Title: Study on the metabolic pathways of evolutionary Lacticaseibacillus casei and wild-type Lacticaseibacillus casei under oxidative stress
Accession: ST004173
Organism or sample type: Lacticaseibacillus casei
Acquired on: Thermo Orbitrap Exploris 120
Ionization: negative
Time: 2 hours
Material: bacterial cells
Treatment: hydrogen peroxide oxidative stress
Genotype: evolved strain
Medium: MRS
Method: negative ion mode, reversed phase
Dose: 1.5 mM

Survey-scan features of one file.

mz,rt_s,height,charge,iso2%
390.0823,153,3.5e6,-,-
96.9602,153,1.9e6,-,-
112.9857,153,7.3e5,-,-
72.9931,153,7.2e5,-,-
316.1517,153,2.0e6,1,-
359.1574,154,4.4e5,1,-
197.8081,155,1.5e6,-,-
199.8052,155,7.1e5,-,-
387.9268,155,4.4e5,-,-
245.1145,155,2.7e6,1,-
96.9601,155,1.9e6,-,-
291.0989,155,1.8e6,-,-
325.0132,155,4.9e5,1,-
259.1301,155,1.4e6,1,-
316.1880,155,5.8e5,1,-
227.1037,155,5.2e5,-,-
385.9298,155,4.6e5,1,-
195.8111,157,1.1e6,-,-
117.0194,157,9.8e5,-,-
96.9601,157,1.7e6,-,-
616.2593,157,4.3e5,1,-
355.1624,158,9.5e5,1,-
302.1723,158,5.3e5,1,-
131.0351,158,5.9e5,-,-
511.6427,158,4.1e5,2,-
331.1624,159,5.4e5,1,-
474.1847,159,4.3e5,1,-
460.2052,159,4.9e5,1,-
398.2047,160,1.8e6,1,-
235.9263,160,1.2e6,-,-
351.1410,160,1.0e6,1,-
117.0194,160,9.2e5,-,-
96.9601,160,1.7e6,-,-
385.2093,160,4.4e5,1,-
366.5596,160,5.2e5,-,-
373.1729,160,4.2e5,1,-
399.1887,161,4.8e5,1,-
611.2800,161,1.2e6,-,-
940.3652,161,4.7e5,-,-
72.9931,162,6.9e5,-,-
96.9603,162,1.6e6,-,-
360.1776,162,1.4e6,1,-
598.2848,162,5.3e5,1,-
117.0194,163,9.9e5,1,-
344.1827,163,9.5e5,1,-
431.1786,163,8.2e5,1,-
119.0350,163,6.1e5,-,-
410.1683,163,1.9e6,1,-
274.1410,164,1.1e6,1,-
642.2932,164,7.3e5,1,12
302.1359,165,1.3e6,1,-
554.2584,165,7.2e5,1,-
461.0732,165,5.3e5,2,-
481.2057,165,4.6e5,-,-
315.1676,165,8.9e5,-,-
96.9601,165,1.4e6,-,-
430.1942,166,9.3e5,1,-
526.2633,166,9.3e5,1,-
270.1461,166,7.6e5,1,-
641.2544,166,5.5e5,1,-
382.1619,166,4.9e5,1,-
201.1246,166,1.3e6,1,-
353.1466,166,3.5e6,1,3
834.4236,167,2.0e6,1,16
673.3168,167,1.4e6,1,9
316.1516,167,1.3e6,1,-
707.2754,167,6.6e5,2,-
735.7872,167,4.2e5,2,-
632.7648,167,1.0e6,2,-
279.1352,167,9.1e5,1,-
341.1466,167,7.7e5,1,-
819.4125,167,9.5e5,1,10
212.0566,167,7.2e5,-,-
443.1786,167,5.9e5,1,-
371.2413,167,5.3e5,1,-
387.1887,167,4.7e5,-,-
346.1620,168,7.4e5,-,-
525.2317,168,6.5e5,-,-
375.2249,168,5.6e5,-,-
130.0874,168,4.8e5,-,-
308.1255,168,1.5e6,1,-
119.0351,168,6.5e5,-,-
258.1461,168,2.2e6,1,-
349.1618,168,1.4e6,1,-
360.1775,168,7.7e5,1,-
286.1774,168,4.6e5,-,-
231.1352,169,1.7e6,1,-
695.2998,169,2.0e6,1,-
272.1618,169,7.2e5,1,-
379.1726,169,6.9e5,1,-
469.2420,169,8.3e5,1,-
466.1943,169,8.1e5,1,-
435.2364,169,6.4e5,1,-
372.1887,169,4.7e5,-,-
749.3597,169,2.0e6,1,11
669.2851,169,8.9e5,1,14
373.1730,169,8.8e5,1,-
302.1724,169,6.1e5,1,-
414.1995,170,1.0e6,1,-
886.3459,170,1.0e6,2,-
741.3907,170,5.8e5,1,-
235.1090,170,4.9e5,-,-
623.2441,170,4.1e5,-,-
777.4023,170,1.8e6,1,11
101.0245,170,1.7e6,-,-
650.2539,170,4.9e5,1,-
632.2730,170,9.0e5,1,-
855.3498,170,5.6e5,-,-
318.1672,170,5.0e5,-,-
503.2367,170,4.6e5,-,-
304.1516,170,4.4e5,-,-
221.0933,171,2.7e6,1,-
667.2698,171,8.6e5,1,-
393.1548,171,7.6e5,1,31
217.1196,171,6.4e5,-,-
777.3051,171,6.3e5,2,-
291.0989,171,5.6e5,-,-
345.1780,171,2.6e6,1,-
642.3226,171,1.3e6,1,-
430.1944,171,1.1e6,1,-
349.1515,171,6.0e5,-,-
812.3058,171,4.9e5,1,-
973.3316,171,1.6e6,1,15
279.1353,171,1.3e6,1,-
486.1624,171,1.1e6,2,-
964.4515,171,6.9e5,1,-
765.3071,171,5.4e5,1,-
472.2407,171,4.5e5,-,-
699.3441,171,3.6e6,1,8
618.2635,171,3.0e6,1,7
435.1883,171,1.3e6,1,-
602.2802,171,1.1e6,1,-
937.4026,171,9.0e5,1,20
978.4285,171,8.5e5,1,-
297.0860,171,6.2e5,-,-
646.7619,171,5.0e5,2,-
244.1305,172,2.7e6,1,-
797.8245,172,2.4e6,2,-
697.3161,172,1.1e6,1,-
651.3591,172,6.0e5,1,-
487.2162,172,5.2e5,1,-
658.2883,172,4.9e5,1,-
561.1588,172,4.4e5,-,-
835.4077,172,4.2e5,1,-
667.3061,172,3.0e6,1,8
550.1917,172,2.2e6,2,-
771.3045,172,1.8e6,2,-
580.2741,172,1.0e6,1,-
461.1892,172,8.6e5,1,-
695.2988,172,6.6e5,-,-
542.2586,172,5.7e5,1,-
679.3067,172,5.7e5,1,-
731.2736,172,4.4e5,2,-
696.7697,172,1.2e6,2,-
784.3491,172,1.2e6,1,-
188.0566,172,5.9e5,-,-
726.2367,172,4.3e5,2,-
499.2527,173,3.3e6,1,4
880.3821,173,2.0e6,-,-
398.2047,173,1.8e6,1,-
640.2945,173,1.5e6,1,-
834.3871,173,1.2e6,1,-
342.1307,173,1.2e6,1,-
359.1574,173,7.8e5,-,-
519.2314,173,6.4e5,-,-
385.2093,173,5.9e5,-,-
777.3652,173,5.8e5,1,-
245.1145,173,3.3e6,1,-
795.3656,173,2.5e6,1,13
502.2159,173,6.5e5,1,-
511.2163,173,2.0e6,1,-
355.1987,173,9.3e5,1,-
331.1787,173,4.6e5,-,-
440.2270,174,1.1e6,1,-
625.2601,174,9.5e5,1,-
559.2375,174,7.1e5,1,-
639.3115,174,6.0e5,-,-
598.3205,174,4.2e5,1,-
586.1311,174,4.2e5,-,-
358.1984,174,2.7e6,1,-
227.1039,174,1.4e6,1,-
927.4581,174,4.1e5,1,-
610.2849,174,3.5e6,1,-
315.1676,174,1.3e6,1,-
890.4503,174,1.2e6,1,13
435.2006,174,1.1e6,1,-
538.2636,174,5.7e5,-,-
751.2916,174,5.2e5,-,-
201.0883,175,1.5e6,1,-
430.1946,175,1.3e6,1,-
532.2264,175,9.6e5,1,-
484.2416,175,7.8e5,-,-
699.2768,175,5.5e5,2,-
116.0718,175,4.7e5,-,-
259.1302,175,2.7e6,1,-
365.1598,175,1.1e6,1,39
637.2957,175,9.3e5,1,-
286.1775,175,5.3e5,-,-
159.0777,175,4.7e5,-,-
736.2904,175,2.9e6,1,10
582.3257,175,1.9e6,1,7
302.1361,175,1.6e6,1,-
881.3658,175,1.3e6,1,17
582.2897,175,1.2e6,1,-
457.2310,175,9.3e5,1,-
584.2561,175,7.7e5,2,-
941.4351,175,7.3e5,1,-
866.4028,175,4.5e5,1,-
369.2145,175,2.9e6,1,-
485.2371,175,2.8e6,1,-
513.2323,175,6.8e5,-,-
445.1941,175,6.5e5,-,-
767.3342,175,6.1e5,-,-
722.3965,176,2.0e6,1,9
341.1468,176,1.5e6,1,-
580.2747,176,1.4e6,1,-
568.2745,176,1.4e6,1,-
341.1831,176,1.4e6,1,-
374.1572,176,1.1e6,1,-
386.2047,176,8.2e5,-,-
728.3427,176,7.9e5,2,-
316.1518,176,6.5e5,-,-
976.4397,176,5.8e5,2,-
627.7855,176,4.1e5,-,-
274.1411,176,2.3e6,1,-
909.3786,176,1.3e6,1,22
389.0728,176,1.1e6,1,-
491.2366,176,6.0e5,-,-
751.3397,176,4.2e5,-,-
695.3007,176,1.1e6,-,-
344.1830,176,7.4e5,-,-
284.1619,176,7.2e5,-,-
357.2509,177,9.0e5,-,-
657.2864,177,8.9e5,1,-
752.3230,177,2.2e6,1,-
217.1196,177,2.1e6,1,-
332.1467,177,1.9e6,1,-
570.2536,177,1.2e6,-,-
538.2277,177,7.8e5,1,-
310.1775,177,5.3e5,-,-
318.1675,177,5.3e5,-,-
320.1022,177,4.6e5,-,-
284.1255,177,3.6e6,1,-
330.2038,177,1.3e6,-,-
330.1676,177,1.1e6,-,-
853.3709,177,9.6e5,-,-
710.3124,177,8.7e5,1,-
493.2424,177,7.2e5,1,-
455.2263,177,6.1e5,1,-
502.2341,177,4.9e5,1,-
825.3320,177,4.6e5,2,-
215.1039,177,4.3e5,-,-
424.1841,177,1.5e6,1,-
371.1938,177,1.0e6,-,-
586.2487,177,6.2e5,-,-
544.2271,177,4.9e5,-,-
349.1509,177,4.7e5,-,-
688.3530,178,1.2e6,1,-
497.2733,178,1.1e6,1,-
662.1888,178,9.0e5,2,-
281.0816,178,7.3e5,-,-
326.1362,178,5.3e5,-,-
417.1995,178,5.3e5,-,-
469.2066,178,4.3e5,-,-
611.2326,178,7.0e5,1,-
767.8436,178,6.9e5,2,-
610.3318,178,6.7e5,1,-
624.2646,178,6.5e5,-,-
527.2475,178,5.7e5,1,-
304.1308,178,5.1e5,-,-
470.2267,178,5.0e5,-,-
452.2519,178,4.2e5,-,-
712.3282,178,2.8e6,1,7
605.2588,178,5.0e5,-,-
349.0808,179,2.2e6,1,-
508.1693,179,1.9e6,1,-
416.1313,179,1.6e6,1,-
365.1469,179,1.0e6,1,-
754.3206,179,6.7e5,2,-
600.2100,179,6.7e5,2,-
651.3486,179,4.5e5,-,-
300.1569,179,1.3e6,1,-
624.3006,179,1.2e6,1,-
398.2049,179,1.1e6,1,-
378.1794,179,5.1e5,-,-
749.3132,179,4.4e5,-,-
578.6893,179,2.0e6,1,-
373.1732,179,1.8e6,1,-
765.3551,179,1.3e6,1,13
759.8289,179,6.8e5,2,-
546.2426,179,4.5e5,-,-
227.1040,179,2.7e6,1,-
316.1518,179,1.8e6,1,-
288.1568,179,1.3e6,1,-
576.2350,179,8.8e5,1,-
833.3825,179,8.3e5,1,-
802.8471,179,5.4e5,-,-
788.3396,179,4.4e5,2,-
378.1311,179,4.2e5,-,-
275.1042,179,4.1e5,-,-
330.2038,180,2.0e6,1,-
628.2585,180,1.2e6,1,-
653.3634,180,6.1e5,1,-
579.2419,180,5.3e5,-,-
443.2278,180,5.0e5,-,-
412.1842,180,4.9e5,-,-
331.1624,180,4.8e5,-,-
586.2849,180,3.5e6,1,5
831.3575,180,1.1e6,2,-
526.2639,180,7.1e5,1,-
364.1286,180,5.7e5,-,-
431.1791,180,5.6e5,-,-
336.1205,180,4.8e5,-,-
399.1888,180,1.8e6,1,-
101.0245,180,1.8e6,-,-
708.3333,180,1.1e6,1,-
446.1688,180,1.1e6,1,-
533.2105,180,7.3e5,-,-
584.2694,180,7.1e5,-,-
472.2054,180,5.3e5,-,-
803.3481,180,5.0e5,-,-
914.9225,180,4.3e5,2,-
428.2153,180,3.6e6,1,-
274.1411,180,3.3e6,1,-
440.2518,180,2.9e6,1,-
920.4135,180,1.7e6,1,20
773.3525,181,1.7e6,2,-
710.3487,181,1.6e6,1,-
821.3506,181,1.4e6,2,-
726.8232,181,1.3e6,2,-
318.1101,181,5.8e5,-,-
318.1674,181,5.8e5,-,-
655.3076,181,4.3e5,-,-
413.1698,181,4.2e5,-,-
754.3393,181,1.7e6,1,-
358.1985,181,1.3e6,-,-
719.2999,181,1.2e6,1,-
391.2090,181,9.0e5,1,-
389.0728,181,8.7e5,1,-
971.9331,181,7.6e5,2,-
369.2145,181,6.4e5,-,-
805.3512,181,6.3e5,-,-
74.8081,181,5.3e5,-,-
776.3601,181,4.3e5,1,-
268.1781,181,1.7e6,1,-
556.2743,181,1.5e6,1,-
632.3058,181,1.4e6,1,-
948.9295,181,8.8e5,2,-
796.8458,181,5.5e5,2,-
397.2210,181,5.0e5,-,-
438.2361,181,4.7e5,-,-
410.1241,181,4.2e5,-,-
356.1465,182,3.0e6,1,-
904.4186,182,1.3e6,1,-
797.4179,182,1.1e6,1,15
579.1909,182,1.0e6,-,-
798.3639,182,9.3e5,1,-
734.3492,182,2.9e6,1,11
936.4083,182,2.7e6,1,18
809.3823,182,9.9e5,1,-
688.3174,182,6.3e5,-,-
866.4029,182,5.5e5,-,-
669.3217,182,5.3e5,-,-
667.3064,182,4.8e5,-,-
778.3657,182,4.3e5,1,-
451.6293,182,2.2e6,2,-
904.2664,182,1.9e6,1,17
258.1461,182,1.9e6,1,-
355.1988,182,6.1e5,-,-
509.1663,182,5.8e5,-,-
454.2670,182,5.8e5,1,-
474.2213,182,5.7e5,1,-
300.1932,182,5.7e5,-,-
648.2741,182,3.4e6,1,11
283.1203,182,8.9e5,-,-
609.6674,182,8.0e5,2,-
893.3827,182,6.9e5,1,26
360.1414,182,4.4e5,-,-
302.1360,183,2.2e6,1,-
585.2717,183,7.8e5,-,-
302.1625,183,7.7e5,-,-
545.1299,183,5.7e5,-,-
357.2146,183,5.0e5,-,-
580.2394,183,4.7e5,-,-
321.1094,183,1.9e6,1,-
751.8311,183,1.3e6,2,-
973.4507,183,5.9e5,-,-
380.1464,183,4.4e5,-,-
851.4396,183,2.4e6,1,12
422.1569,183,1.7e6,1,-
677.2900,183,1.6e6,-,-
754.2879,183,1.4e6,2,-
275.1040,183,1.4e6,1,-
385.2093,183,6.8e5,-,-
500.2359,183,5.4e5,-,-
484.2058,183,5.4e5,-,-
767.3709,183,4.7e5,-,-
471.1738,183,4.1e5,-,-
734.3123,184,1.1e6,1,-
762.3076,184,8.7e5,1,-
